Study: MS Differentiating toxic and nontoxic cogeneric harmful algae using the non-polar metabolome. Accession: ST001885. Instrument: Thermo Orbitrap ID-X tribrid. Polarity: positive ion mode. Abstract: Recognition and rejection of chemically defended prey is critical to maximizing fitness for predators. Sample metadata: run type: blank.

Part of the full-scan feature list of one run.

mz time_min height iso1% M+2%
694.832 11.70 7.6e4 - -
449.337 11.70 6.4e4 - -
393.298 11.71 5.4e5 27 -
803.543 11.71 2.4e5 - -
828.810 11.71 1.9e5 - -
896.797 11.71 1.6e5 19 29
867.818 11.71 6.9e4 - -
1032.772 11.72 1.3e5 30 -
901.812 11.72 1.1e5 - -
935.805 11.72 9.3e4 44 -
1207.755 11.72 8.5e4 - -
371.101 11.72 7.3e4 - -
1042.801 11.73 5.0e5 - -
1100.759 11.73 1.2e5 27 27
668.870 11.73 9.2e4 - -
839.340 11.73 8.2e4 - -
765.837 11.73 7.1e4 - -
1304.722 11.73 6.5e4 - -
650.850 11.73 5.3e4 - -
395.411 11.74 3.1e5 31 -
736.857 11.74 2.0e5 - -
1008.807 11.74 1.9e5 16 -
969.799 11.74 1.3e5 - -
799.830 11.74 1.0e5 37 -
1071.780 11.74 8.5e4 33 -
317.115 11.74 7.7e4 - -
1275.742 11.74 7.5e4 38 -
1416.732 11.74 7.5e4 - -
731.843 11.74 5.6e4 - -
1110.788 11.75 4.5e5 22 8
1178.775 11.75 3.6e5 29 -
940.820 11.75 2.2e5 13 -
872.832 11.75 2.0e5 14 -
1076.794 11.75 1.8e5 - -
1450.725 11.75 1.4e5 25 -
1280.757 11.75 1.2e5 - -
1037.786 11.75 1.0e5 46 33
1168.747 11.75 8.8e4 - -
1003.793 11.75 8.4e4 65 31
1348.744 11.75 8.1e4 - -
